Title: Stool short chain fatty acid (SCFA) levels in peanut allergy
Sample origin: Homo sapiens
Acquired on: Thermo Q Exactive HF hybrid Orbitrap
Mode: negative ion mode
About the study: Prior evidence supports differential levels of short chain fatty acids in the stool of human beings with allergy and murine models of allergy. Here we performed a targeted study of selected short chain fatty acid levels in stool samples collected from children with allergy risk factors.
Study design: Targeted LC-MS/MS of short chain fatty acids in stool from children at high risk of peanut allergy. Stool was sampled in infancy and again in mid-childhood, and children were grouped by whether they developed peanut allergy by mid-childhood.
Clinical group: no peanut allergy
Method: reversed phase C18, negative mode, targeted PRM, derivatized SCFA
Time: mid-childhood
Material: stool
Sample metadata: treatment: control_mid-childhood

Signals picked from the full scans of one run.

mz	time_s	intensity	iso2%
159.0848	321	4.1e3	-
342.0945	321	4.1e3	-
240.1262	321	3.9e3	-
356.8881	321	3.9e3	-
393.8498	321	3.8e3	-
157.8709	321	7.4e3	-
162.8383	321	4.3e3	-
160.8412	321	4.0e3	-
395.9615	321	4.0e3	-
235.9903	322	1.1e4	-
174.9965	322	7.0e3	-
348.1680	322	5.9e3	-
249.0299	322	5.9e3	-
255.9219	322	5.2e3	-
189.0295	322	5.1e3	-
194.9460	322	4.7e3	-
430.9286	322	3.8e3	-
240.8707	322	3.8e3	-
238.0831	322	9.4e3	-
323.9095	322	5.1e3	-
263.8896	322	4.2e3	-
166.0137	322	6.0e3	-
249.9187	322	4.8e3	-
154.9319	322	4.2e3	-
170.8701	322	4.2e3	-
218.9631	322	3.9e3	-
333.0183	322	3.7e3	-
256.9207	323	5.0e3	-
198.8849	323	4.0e3	-
265.0944	323	2.1e4	-
379.0875	323	2.1e4	-
417.9254	323	6.9e3	-
303.9322	323	4.7e3	-
241.9136	323	4.3e3	-
248.8910	323	5.8e3	-
192.8899	323	5.6e3	-
200.1288	323	5.5e3	-
230.8998	323	5.0e3	-
284.9249	323	4.4e3	-
228.9939	323	4.3e3	-
430.8629	323	4.2e3	-
228.9825	323	4.1e3	-
204.9663	323	4.0e3	-
356.8881	323	3.9e3	-
154.0137	323	3.7e3	-
181.9168	323	4.6e3	-
395.9616	323	4.2e3	-
154.0501	323	4.1e3	-
198.9660	324	4.8e3	-
341.9058	324	5.0e3	-
243.9561	324	3.8e3	-
333.8388	324	3.7e3	-
354.8961	324	4.2e3	-
290.0533	324	8.3e3	-
319.8879	324	5.5e3	-
249.0300	324	5.3e3	-
226.0695	324	4.6e3	-
264.9095	324	4.4e3	-
235.9905	325	1.1e4	-
174.9963	325	7.4e3	-
257.8192	325	4.4e3	-
235.9623	325	4.2e3	-
169.0111	325	4.1e3	-
263.8895	325	4.2e3	-
326.0996	325	4.8e3	-
244.8881	325	4.1e3	-
223.0471	326	8.7e3	-
199.0971	326	5.2e3	-
189.0163	326	3.8e3	-
332.0837	326	6.8e3	-
208.9733	326	3.9e3	-
330.0865	326	2.0e4	-
357.1056	326	1.1e4	-
362.0975	326	9.1e3	-
244.9603	326	5.2e3	-
318.8751	326	4.9e3	-
464.8788	326	4.1e3	-
311.8520	326	3.9e3	-
198.0460	327	4.7e3	-
174.0013	327	6.0e3	-
189.8884	327	4.6e3	-
210.9496	327	4.3e3	-
157.0862	327	6.0e3	-
231.8631	327	4.1e3	-
254.9057	327	3.8e3	-
207.0118	328	1.0e4	-
166.9260	328	7.3e3	-
410.8128	328	4.3e3	-
296.0889	328	8.2e3	-
468.8971	328	6.7e3	-
402.8991	328	4.1e3	-
410.0820	329	1.1e4	-
368.9903	329	8.0e3	-
262.0416	329	6.7e3	-
401.9258	329	6.4e3	-
342.0945	329	6.2e3	-
280.9195	329	6.1e3	-
360.0430	329	4.4e3	-
333.0184	329	3.8e3	-
249.9420	329	3.7e3	-
287.0636	329	1.3e4	-
320.9585	329	1.3e4	-
322.9563	329	1.1e4	-
225.0645	329	6.7e3	-
277.9361	329	5.2e3	-
340.8863	329	5.1e3	-
171.0193	329	4.5e3	-
226.9000	329	4.4e3	-
155.0305	329	4.2e3	-
260.0445	329	1.3e4	-
180.9227	330	8.1e3	-
249.0311	330	5.5e3	-
436.8775	330	5.4e3	-
300.9194	330	4.5e3	-
248.8909	330	4.2e3	-
218.9341	330	4.2e3	-
204.9663	330	4.1e3	-
206.0568	330	5.2e3	-
211.9078	330	3.8e3	-
360.1052	331	2.0e4	-
366.1720	331	1.2e4	-
157.8715	331	9.8e3	-
398.8869	331	4.5e3	-
478.1494	331	4.4e3	-
283.9295	331	4.2e3	-
181.9167	331	4.2e3	-
228.9939	331	4.3e3	-
393.8498	331	4.4e3	-
194.9365	331	5.4e3	-
255.9219	331	4.8e3	-
226.9005	331	4.6e3	-
287.9689	331	4.2e3	-
218.9631	331	4.0e3	-
249.0311	332	6.6e3	-
316.8747	332	4.7e3	-
389.8917	332	4.5e3	-
287.9128	332	3.9e3	-
392.9519	332	1.3e4	-
277.9401	332	1.1e4	-
159.9811	332	7.5e3	-
332.9323	332	6.0e3	-
164.0458	332	5.6e3	-
376.9040	332	5.3e3	-
210.9496	332	4.6e3	-
263.8895	332	4.4e3	-
156.9867	332	4.3e3	-
189.0295	332	4.1e3	-
464.8788	332	3.9e3	-
178.0252	332	1.2e4	-
322.9140	332	6.6e3	-
278.0185	332	6.1e3	-
155.9306	332	4.3e3	-
173.0812	333	2.2e4	-
218.0149	333	1.8e4	-
235.9901	333	1.0e4	-
184.0972	333	3.8e3	-
182.0450	333	1.9e4	-
166.9260	333	8.0e3	-
174.9964	333	7.2e3	-
228.9027	333	7.1e3	-
365.8895	333	4.6e3	-
489.8714	333	4.6e3	-
159.8685	333	4.3e3	-
395.9089	333	3.9e3	-
324.9641	333	1.1e4	-
157.8716	333	1.0e4	-
204.9365	333	4.8e3	-
218.9342	333	3.8e3	-
280.9275	333	7.8e3	-
296.0386	333	6.2e3	-
226.0468	333	4.8e3	-
492.1200	334	1.7e4	-
198.0460	334	5.6e3	-
200.1288	334	4.4e3	-
179.9978	334	1.8e4	-
279.9379	334	6.1e3	-
377.8578	334	4.5e3	-
363.8761	334	4.4e3	-
186.8874	334	5.4e3	-
248.8913	334	5.3e3	-
244.1542	334	4.4e3	-
223.9020	335	9.1e3	-
226.0695	335	6.1e3	-
332.0035	335	4.9e3	-
249.9188	335	4.2e3	-
350.0397	335	1.4e4	-
249.0312	335	6.5e3	-
333.0184	335	4.9e3	-
492.9733	335	4.5e3	-
377.8443	335	4.5e3	-
223.0916	335	4.4e3	-
290.0367	335	4.3e3	-
256.9207	335	4.1e3	-
396.9853	335	1.8e4	-
418.9675	335	1.4e4	-
372.0122	335	8.7e3	-
410.0199	335	8.6e3	-
320.8911	335	6.2e3	-
160.9146	335	5.6e3	-
194.9882	335	5.1e3	-
255.8817	335	3.7e3	-
360.1053	335	2.2e4	-
442.9910	335	2.0e4	-
350.0304	335	1.6e4	-
180.0839	335	1.4e4	-
378.0090	335	1.1e4	-
235.9901	335	1.0e4	-
464.9728	335	9.1e3	-
350.0764	335	8.5e3	-
486.9549	335	8.2e3	-
336.0244	335	5.9e3	-
159.8685	335	5.2e3	-
336.0154	335	5.2e3	-
207.9839	335	5.2e3	-
222.8989	335	5.1e3	-
366.0433	335	4.9e3	-
228.9825	335	4.7e3	-
469.9134	335	4.5e3	-
492.8059	335	3.9e3	-
421.9759	335	3.7e3	-
382.0209	336	2.2e4	-
337.0406	336	1.8e4	-
234.0521	336	1.7e4	-
351.9880	336	1.3e4	-
288.0396	336	1.3e4	-
372.0217	336	8.8e3	-
450.0085	336	7.9e3	-
236.0676	336	5.9e3	-
359.9903	336	4.4e3	-
350.9799	336	4.4e3	-
332.9324	336	4.3e3	-
406.0013	336	4.0e3	-
315.0586	336	1.5e4	-
405.0281	336	5.8e3	-
294.9855	336	5.1e3	-
404.0030	336	5.1e3	-
275.9939	336	4.6e3	-
378.0559	337	1.2e4	-
206.0568	337	9.9e3	-
324.8825	337	5.0e3	-
237.9075	337	4.9e3	-
154.9320	337	4.7e3	-
261.8926	337	4.4e3	-
456.0254	337	1.2e4	-
280.9195	337	5.8e3	-
226.9006	337	5.0e3	-
169.8330	338	6.7e3	-
215.9262	338	5.7e3	-
160.8412	338	3.7e3	-
366.1785	338	5.9e3	-
267.8482	338	4.0e3	-
276.9223	338	4.0e3	-
375.1426	338	1.0e4	-
329.1371	338	1.2e4	-
258.0385	338	5.2e3	-
159.8860	338	4.0e3	-
382.0872	339	1.1e4	-
377.8674	339	5.9e3	-
248.8907	339	4.5e3	-
468.8972	339	6.4e3	-
193.9263	339	5.5e3	-
174.9976	339	5.4e3	-
346.1161	339	4.8e3	-
249.0308	339	4.5e3	-
268.0942	339	1.9e4	-
329.8387	339	5.6e3	-
224.9129	339	5.4e3	-
296.8904	339	5.2e3	-
255.9220	339	5.0e3	-
393.8498	339	4.6e3	-
256.9206	339	4.5e3	-
301.9346	340	7.0e3	-
211.0972	340	6.8e3	-
218.9701	340	4.8e3	-
464.8789	340	4.6e3	-
178.9207	340	4.2e3	-
255.8818	340	3.8e3	-
411.8939	340	6.9e3	-
275.9940	340	5.1e3	-
204.9365	340	4.5e3	-
198.0460	340	4.9e3	-
160.9820	340	4.2e3	-
196.8942	341	5.9e3	-
303.9323	341	5.2e3	-
436.8775	341	5.2e3	-
193.9318	341	4.6e3	-
155.9306	341	4.5e3	-
189.0296	341	4.4e3	-
345.8646	341	4.4e3	-
341.9059	341	5.2e3	-
244.1542	341	5.0e3	-
411.8551	341	4.6e3	-
392.8467	341	4.2e3	-
157.8717	341	1.2e4	-
442.8944	341	8.6e3	-
327.9214	341	8.0e3	-
294.9856	341	6.3e3	-
437.8487	341	5.8e3	-
156.9867	341	4.5e3	-
210.9496	341	4.3e3	-
181.9167	341	4.3e3	-
333.0184	341	4.1e3	-
172.9818	341	3.8e3	-
194.1035	341	7.2e3	-
359.8527	341	5.1e3	-
384.1190	342	1.4e4	-
166.0138	342	8.4e3	-
179.0343	342	5.4e3	-
168.9231	342	3.9e3	-
227.9666	342	1.0e4	-
183.9125	342	8.7e3	-
197.8116	342	7.6e3	-
228.9601	342	5.9e3	-
440.8898	342	5.7e3	-
161.0448	342	5.0e3	-
420.8601	342	4.6e3	-
226.8997	342	4.2e3	-
328.0790	342	8.1e3	-
217.1079	342	8.0e3	-
155.0454	342	7.2e3	-
150.9460	342	6.9e3	-
388.8917	343	7.7e3	-
363.8761	343	5.9e3	-
271.1293	343	9.0e3	-
315.0120	343	1.4e4	-
399.9574	343	1.4e4	-
292.9870	343	1.0e4	-
254.9264	343	1.0e4	-
317.9515	343	7.9e3	-
356.8885	343	6.6e3	-
376.9040	343	5.7e3	-
443.8658	343	1.9e4	-
194.0106	343	1.8e4	-
197.8113	343	1.7e4	-
185.9155	343	9.0e3	-
327.9213	343	7.9e3	-
450.0718	343	6.3e3	-
294.9701	344	1.5e4	-
433.1333	344	8.8e3	-
174.9960	344	8.1e3	-
323.9381	344	6.2e3	-
176.8167	344	1.1e4	-
228.9634	344	1.1e4	-
307.0017	344	8.8e3	-
191.9310	344	8.3e3	-
288.9367	344	7.5e3	-
411.0629	344	1.3e4	-
227.0382	344	9.4e3	-
271.0648	344	9.4e3	-
161.8932	344	7.5e3	-
305.9938	344	2.2e4	-
234.0495	344	1.9e4	-
300.9768	344	1.2e4	-
385.9392	344	9.2e3	-
447.0528	344	7.0e3	-
398.8869	344	6.2e3	-
300.9968	345	2.0e4	-
329.1549	345	1.4e4	-
236.7590	345	1.4e4	-
372.9021	345	1.1e4	-
174.9142	345	1.0e4	-
322.9045	345	9.1e3	-
214.8789	345	2.1e4	-
477.9737	345	1.9e4	-
198.9223	345	1.9e4	-
250.9648	345	1.3e4	-
366.9889	345	9.3e3	-
305.0035	345	2.0e4	-
291.9560	345	1.7e4	-
178.8148	345	1.7e4	-
150.0187	345	1.5e4	-
407.9909	345	1.3e4	-
179.0647	345	1.2e4	-
235.8615	345	1.2e4	-
297.0010	345	1.2e4	-
396.1630	345	2.1e4	-
273.0923	345	1.9e4	-
371.9832	345	1.5e4	-
338.0045	345	1.3e4	-
368.8900	345	9.7e3	-
176.0458	345	8.9e3	-
295.9823	346	1.5e4	-
292.0248	346	1.5e4	-
389.1220	346	1.4e4	-
252.9967	346	1.1e4	-
309.8566	346	1.0e4	-
248.8872	346	1.0e4	-
428.1174	346	2.3e4	-
343.0017	346	1.8e4	-
191.1073	346	1.1e4	-
186.1131	346	1.0e4	-
159.9811	346	9.3e3	-
178.0585	346	7.3e3	-
153.0630	347	1.7e4	-
236.7589	347	7.8e3	-
164.0457	347	1.8e4	-
466.0693	347	1.7e4	-
209.9350	347	1.5e4	-
360.1316	347	1.4e4	-
324.1204	347	1.3e4	-
